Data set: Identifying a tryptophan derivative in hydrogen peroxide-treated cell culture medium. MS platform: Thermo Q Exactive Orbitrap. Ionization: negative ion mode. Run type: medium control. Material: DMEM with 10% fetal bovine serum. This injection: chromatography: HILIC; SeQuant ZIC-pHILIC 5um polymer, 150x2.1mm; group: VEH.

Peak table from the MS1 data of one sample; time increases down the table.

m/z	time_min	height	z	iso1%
122.0349	21.07	4.1e4	-	-
148.0507	21.07	3.7e4	-	-
136.0507	21.07	3.7e4	-	-
163.0618	21.07	3.6e4	-	-
145.0511	21.07	3.5e4	-	-
131.0353	21.07	3.0e4	-	-
121.0509	21.07	2.8e4	-	-
133.0510	21.07	2.6e4	-	-
68.0130	21.07	2.4e4	-	-
93.0179	21.16	5.6e4	-	-
98.9657	21.16	4.9e4	-	-
94.9631	21.19	4.5e4	-	-
94.9967	21.19	4.4e4	-	-
194.9392	21.19	4.3e4	-	-
188.9537	21.23	2.4e4	1	19
94.9626	21.37	4.7e4	-	-
194.9393	21.51	4.2e4	-	-
92.0243	21.53	7.8e4	-	-
91.0290	21.55	4.7e4	-	-
91.0389	21.60	1.2e5	-	-
94.9630	21.62	4.5e4	-	-
91.0054	21.67	2.4e4	-	-
93.0179	21.79	5.8e4	-	-
168.9479	21.95	3.0e4	-	-
94.9626	21.99	4.6e4	-	-
91.0050	21.99	2.4e4	-	-
80.9641	22.08	6.9e4	-	-
175.0619	22.11	3.8e4	-	-
90.0088	22.11	3.3e4	-	-
105.0447	22.11	3.1e4	-	-
177.0775	22.11	2.5e4	-	-
131.0353	22.18	6.7e4	-	-
108.0193	22.18	4.2e4	-	-
134.0350	22.18	3.8e4	-	-
149.0460	22.18	3.1e4	-	-
68.0131	22.18	3.0e4	-	-
157.0513	22.18	2.7e4	-	-
109.0397	22.20	1.5e5	1	5
83.0240	22.20	1.5e5	-	-
92.0243	22.20	9.3e4	-	-
145.0511	22.20	8.2e4	-	-
122.0350	22.20	7.3e4	-	-
163.0617	22.20	6.7e4	-	-
148.0507	22.20	5.8e4	-	-
136.0507	22.20	5.5e4	-	-
121.0509	22.20	3.9e4	-	-
120.0557	22.20	3.8e4	-	-
133.0510	22.20	3.8e4	-	-
159.0670	22.20	2.8e4	-	-
147.0667	22.20	2.8e4	-	-
130.0401	22.20	2.6e4	-	-
95.0240	22.20	2.6e4	-	-
107.0240	22.20	2.4e4	-	-
186.0779	22.20	2.3e4	-	-
110.0349	22.22	3.6e4	-	-
118.0400	22.22	3.2e4	-	-
91.0371	22.22	2.4e4	-	-
171.0671	22.22	2.1e4	-	-
125.0346	22.22	2.1e4	-	-
91.0389	22.25	1.3e5	-	-
132.0557	22.25	8.3e4	-	-
91.0290	22.25	5.4e4	-	-
150.0664	22.25	3.1e4	-	-
121.0397	22.25	2.9e4	-	-
174.9541	22.27	5.6e4	-	-
407.9023	22.38	2.8e4	-	-
98.9658	22.48	4.3e4	-	-
392.8638	22.48	2.6e4	-	-
406.9028	22.50	1.4e5	-	-
94.9632	22.50	4.5e4	-	-
94.9967	22.50	4.3e4	-	-
194.9393	22.52	3.9e4	-	-
172.9695	22.55	1.8e5	-	-
154.9589	22.55	5.7e4	-	-
250.9476	22.57	9.4e4	-	-
328.9253	22.57	8.8e4	-	-
76.9902	22.64	3.0e4	-	-
98.9658	22.75	4.8e4	-	-
93.0178	22.80	5.8e4	-	-
93.0179	22.96	5.9e4	-	-
314.8859	22.98	3.6e4	-	-
91.0290	23.03	2.5e4	-	-
254.9191	23.14	4.5e4	-	-
93.0179	23.21	6.3e4	-	-
94.9632	23.26	4.0e4	-	-
91.0056	23.26	2.1e4	-	-
114.9352	23.40	8.8e4	-	-
98.9657	23.45	4.1e4	-	-
91.0290	23.49	3.3e4	-	-
93.0178	23.56	6.0e4	-	-
91.0051	23.56	2.6e4	-	-
94.9626	23.59	4.6e4	-	-
107.0352	23.70	1.3e5	-	-
145.0511	23.70	3.5e4	-	-
110.0349	23.70	2.3e4	-	-
133.0510	23.70	2.1e4	-	-
132.0557	23.72	4.4e4	-	-
148.0507	23.72	3.5e4	-	-
134.0350	23.72	2.4e4	-	-
121.0509	23.72	2.2e4	-	-
120.0557	23.72	2.1e4	-	-
98.9657	23.77	4.1e4	-	-
121.9394	23.77	2.8e4	-	-
160.9092	23.79	7.3e4	-	-
158.9079	23.79	7.3e4	-	-
200.8977	23.79	2.2e4	-	-
157.9085	23.86	4.6e4	-	-
109.0397	23.89	1.0e5	-	-
114.9353	23.89	8.9e4	-	-
122.0349	23.89	4.8e4	-	-
163.0618	23.89	4.6e4	-	-
91.0290	23.89	4.0e4	-	-
136.0507	23.89	3.9e4	-	-
131.0353	23.89	3.3e4	-	-
94.9961	23.93	4.8e4	-	-
116.9275	23.95	7.3e4	-	-
118.0080	23.98	6.1e4	-	-
98.9658	24.00	4.1e4	-	-
93.0179	24.02	5.9e4	-	-
91.0365	24.07	2.6e4	-	-
132.8669	24.14	3.1e4	-	-
116.9585	24.21	6.6e4	-	-
114.9368	24.21	3.0e4	-	-
160.9485	24.25	2.4e4	-	-
100.9659	24.30	7.5e4	-	-
91.0052	24.30	2.8e4	-	-
194.9517	24.33	5.1e4	-	-
222.9145	24.35	2.0e5	-	-
105.9349	24.35	1.7e5	-	-
140.9646	24.35	1.3e5	1	12
134.9845	24.35	7.8e4	-	-
94.9965	24.35	4.2e4	-	-
138.9405	24.35	2.7e4	-	-
91.0369	24.35	2.6e4	-	-
158.9337	24.37	1.2e5	-	-
204.9127	24.37	6.8e4	-	-
101.9798	24.37	6.5e4	-	-
180.9573	24.40	1.5e5	-	-
98.9657	24.40	5.7e4	-	-
158.9432	24.40	4.6e4	-	-
394.8510	24.44	8.4e4	-	-
326.8921	24.44	8.0e4	-	-
292.9085	24.44	7.9e4	-	-
264.8987	24.44	7.7e4	-	-
244.9055	24.44	7.1e4	-	-
196.9350	24.44	6.9e4	-	-
306.9219	24.44	6.0e4	-	-
350.8701	24.44	5.7e4	-	-
160.9640	24.44	5.6e4	-	-
310.8775	24.44	4.7e4	-	-
283.9062	24.44	4.7e4	-	-
188.9852	24.47	1.4e5	-	-
122.9910	24.47	1.2e5	-	-
82.9735	24.47	9.3e4	-	-
166.9952	24.47	8.4e4	-	-
94.9629	24.47	5.3e4	-	-
109.0396	24.51	1.1e5	-	-
336.8888	24.51	1.1e5	-	-
92.0243	24.51	1.1e5	-	-
184.9215	24.51	9.7e4	-	-
372.8934	24.51	8.5e4	-	-
226.2650	24.51	7.3e4	-	-
273.1418	24.51	5.9e4	-	-
434.8435	24.51	5.9e4	-	-
166.9172	24.54	1.7e5	-	-
241.9213	24.54	1.4e5	-	-
123.0165	24.54	9.9e4	-	-
417.8556	24.54	9.4e4	-	-
134.5944	24.54	9.1e4	-	-
279.3399	24.54	8.6e4	-	-
230.9390	24.54	8.4e4	-	-
398.8728	24.54	7.8e4	-	-
138.4239	24.54	7.2e4	-	-
131.3100	24.54	6.7e4	-	-
272.8402	24.54	5.9e4	-	-
123.9698	24.58	2.0e5	-	-
714.8168	24.58	1.9e5	-	-
335.0098	24.58	1.7e5	-	-
364.8736	24.58	1.5e5	-	-
186.9968	24.58	1.1e5	-	-
201.3348	24.58	1.1e5	-	-
69.7861	24.58	1.0e5	-	-
600.3361	24.58	1.0e5	-	-
442.8910	24.58	1.0e5	-	-
331.8938	24.58	9.8e4	-	-
121.8809	24.58	9.4e4	-	-
353.5376	24.58	9.2e4	-	-
703.5156	24.58	8.7e4	-	-
472.8402	24.58	8.6e4	-	-
502.8875	24.58	8.4e4	-	-
418.8516	24.58	8.2e4	-	-
80.0687	24.58	8.2e4	-	-
379.8741	24.58	7.8e4	-	-
206.8954	24.58	7.5e4	-	-
864.7470	24.58	7.4e4	-	-
157.1288	24.58	6.7e4	-	-
115.4413	24.58	6.5e4	-	-
194.6462	24.58	6.4e4	-	-
140.9470	24.58	5.3e4	-	-
121.2556	24.58	5.0e4	-	-
150.9615	24.61	1.9e5	-	-
685.7909	24.61	1.9e5	-	-
622.3182	24.61	1.9e5	-	-
482.8784	24.61	1.8e5	-	-
418.9050	24.61	1.8e5	-	-
789.4051	24.61	1.7e5	-	-
866.7199	24.61	1.7e5	-	-
838.0593	24.61	1.7e5	-	-
873.3828	24.61	1.6e5	-	-
303.9088	24.61	1.6e5	-	-
144.9427	24.61	1.6e5	-	-
661.8348	24.61	1.6e5	-	-
347.7680	24.61	1.6e5	-	-
114.9352	24.61	1.5e5	-	-
68.6007	24.61	1.5e5	-	-
527.3311	24.61	1.5e5	-	-
85.4531	24.61	1.4e5	-	-
311.8975	24.61	1.4e5	-	-
789.7818	24.61	1.3e5	-	-
505.3619	24.61	1.3e5	-	-
648.1195	24.61	1.3e5	-	-
296.9193	24.61	1.2e5	-	-
569.3353	24.61	1.2e5	-	-
367.7537	24.61	1.2e5	-	-
611.3258	24.61	1.1e5	-	-
580.3267	24.61	1.0e5	-	-
268.8442	24.61	9.1e4	-	-
365.8693	24.61	8.7e4	-	-
840.7924	24.61	8.4e4	-	-
68.6002	24.61	8.4e4	-	-
93.2430	24.61	7.3e4	-	-
258.9091	24.61	7.2e4	-	-
108.6577	24.61	7.1e4	-	-
421.3659	24.61	6.9e4	-	-
485.8397	24.61	6.7e4	-	-
580.3136	24.64	2.0e5	2	106
716.7904	24.64	1.9e5	-	-
163.0730	24.64	1.7e5	-	-
738.1146	24.64	1.5e5	-	-
82.9736	24.64	1.5e5	-	-
650.8434	24.64	1.5e5	-	-
362.8915	24.64	1.5e5	-	-
833.7467	24.64	1.5e5	-	-
452.3797	24.64	1.5e5	-	-
772.2465	24.64	1.3e5	-	-
864.7196	24.64	1.3e5	-	-
538.3344	24.64	1.3e5	2	67
384.8764	24.64	1.2e5	-	-
905.0592	24.64	1.2e5	-	-
485.3522	24.64	1.2e5	-	-
558.3444	24.64	1.2e5	-	-
406.8713	24.64	1.2e5	-	-
283.9128	24.64	1.1e5	-	-
112.0220	24.64	1.1e5	-	-
258.5591	24.64	1.0e5	-	-
242.9447	24.64	1.0e5	-	-
655.2909	24.64	1.0e5	-	-
91.4158	24.64	9.5e4	-	-
461.7683	24.64	9.5e4	-	-
100.5631	24.64	8.8e4	-	-
124.0533	24.64	8.8e4	-	-
71.5412	24.64	8.6e4	-	-
229.9383	24.64	8.6e4	-	-
820.7808	24.64	8.2e4	-	-
756.8087	24.64	8.2e4	-	-
68.9590	24.64	8.0e4	-	-
73.2589	24.64	7.9e4	-	-
682.1260	24.64	7.8e4	-	-
161.9512	24.64	7.6e4	-	-
223.5106	24.64	7.0e4	-	-
547.3276	24.64	6.6e4	-	-
79.9392	24.64	6.6e4	-	-
395.8798	24.64	5.9e4	-	-
92.8240	24.64	5.8e4	-	-
67.6042	24.64	5.2e4	-	-
798.8003	24.68	1.9e5	-	-
311.9302	24.68	1.7e5	-	-
822.7558	24.68	1.7e5	-	-
811.7648	24.68	1.6e5	-	-
261.9177	24.68	1.5e5	-	-
825.2291	24.68	1.4e5	-	-
950.6882	24.68	1.4e5	-	-
368.0080	24.68	1.3e5	-	-
397.8597	24.68	1.3e5	-	-
577.8517	24.68	1.3e5	-	-
717.4484	24.68	1.2e5	-	-
800.7738	24.68	1.1e5	-	-
182.9992	24.68	1.1e5	-	-
226.2669	24.68	1.1e5	-	-
168.9722	24.68	1.1e5	-	-
185.0128	24.68	1.1e5	-	-
180.9255	24.68	9.9e4	-	-
81.0140	24.68	9.1e4	-	-
333.8987	24.68	9.0e4	-	-
78.4871	24.68	9.0e4	-	-
157.1301	24.68	8.6e4	-	-
115.4422	24.68	8.4e4	-	-
133.8857	24.68	8.3e4	-	-
461.7613	24.68	8.2e4	-	-
88.3853	24.68	7.1e4	-	-
438.8655	24.68	6.9e4	-	-
78.2931	24.68	6.8e4	-	-
556.2383	24.68	6.5e4	-	-
474.8484	24.68	6.2e4	-	-
79.6065	24.68	5.7e4	-	-
745.8179	24.68	5.7e4	-	-
79.9976	24.68	5.6e4	-	-
274.9259	24.71	2.0e5	-	-
124.9707	24.71	1.9e5	-	-
792.2433	24.71	1.8e5	-	-
186.9715	24.71	1.8e5	-	-
780.7636	24.71	1.7e5	-	-
983.6735	24.71	1.7e5	-	-
769.7714	24.71	1.6e5	-	-
145.0066	24.71	1.6e5	-	-
353.8886	24.71	1.6e5	-	-
93.0178	24.71	1.5e5	-	-
725.8075	24.71	1.5e5	-	-
516.3528	24.71	1.5e5	2	99
853.7536	24.71	1.3e5	-	-
368.0116	24.71	1.2e5	-	-
608.8522	24.71	1.2e5	-	-
409.8675	24.71	1.2e5	-	-
303.9028	24.71	1.1e5	-	-
81.9899	24.71	1.1e5	-	-
353.5419	24.71	1.1e5	-	-
692.7827	24.71	1.0e5	-	-
166.9184	24.71	9.9e4	-	-
402.8836	24.71	8.7e4	-	-
279.3428	24.71	8.1e4	-	-
468.8561	24.71	8.0e4	-	-
366.8844	24.71	7.6e4	-	-
143.0065	24.71	6.9e4	-	-
133.8855	24.71	6.9e4	-	-
591.3171	24.71	5.8e4	-	-
368.3965	24.75	1.9e5	-	-
732.0948	24.75	1.9e5	-	-
632.8078	24.75	1.8e5	-	-
813.7373	24.75	1.6e5	-	-
463.8718	24.75	1.5e5	-	-
143.9904	24.75	1.4e5	-	-
399.8707	24.75	1.4e5	-	-
758.7806	24.75	1.4e5	-	-
727.7807	24.75	1.3e5	-	-
628.5145	24.75	1.3e5	-	-
702.7931	24.75	1.3e5	-	-
855.7274	24.75	1.1e5	-	-
724.7756	24.75	1.1e5	-	-
364.8797	24.75	9.1e4	-	-
842.7657	24.75	8.3e4	-	-
122.9423	24.78	1.9e5	-	-
400.7260	24.78	1.9e5	-	-
441.8900	24.78	1.8e5	-	-
334.7876	24.78	1.7e5	-	-
326.8919	24.78	1.3e5	-	-
410.3882	24.78	1.3e5	-	-
326.4058	24.78	1.2e5	-	-
144.9435	24.78	1.1e5	-	-
809.7899	24.78	1.1e5	-	-
547.3536	24.78	1.0e5	2	72
474.8622	24.78	1.0e5	-	-
580.8269	24.78	7.4e4	-	-
163.0344	24.78	5.4e4	-	-
122.9912	24.81	2.1e5	-	-
91.0389	24.81	1.9e5	-	-
84.9896	24.81	1.8e5	-	-
80.0237	24.81	6.5e4	-	-
158.9432	24.81	5.6e4	-	-
188.9869	24.84	2.0e5	-	-
266.9292	24.84	1.7e5	-	-
311.8915	24.84	1.6e5	-	-
346.8884	24.84	1.4e5	-	-
356.8851	24.84	1.2e5	-	-
268.8458	24.84	8.4e4	-	-
380.8907	24.84	8.0e4	-	-
336.8890	24.84	6.8e4	-	-
141.9806	24.84	6.4e4	-	-
436.8351	24.84	5.7e4	-	-
273.0035	24.84	4.9e4	-	-
93.9893	24.84	3.5e4	-	-
372.8934	24.87	8.2e4	-	-
178.9622	24.87	6.5e4	-	-
350.8700	24.87	5.3e4	-	-
408.8552	24.87	4.6e4	-	-
332.9012	24.89	1.1e5	-	-
283.9063	24.91	7.9e4	-	-
264.9081	24.91	4.2e4	-	-
83.0240	24.93	1.0e5	-	-
250.9203	24.93	9.1e4	-	-
292.9085	24.93	8.4e4	-	-
109.0396	24.93	8.3e4	-	-
313.9025	24.93	5.7e4	-	-
212.9576	24.93	4.5e4	-	-
226.9363	24.93	4.5e4	-	-
145.0506	24.93	4.3e4	-	-
226.2677	24.93	4.0e4	-	-
262.9074	24.95	1.7e5	-	-
328.8794	24.95	1.4e5	-	-
246.9297	24.95	1.3e5	-	-
264.8989	24.95	7.8e4	-	-
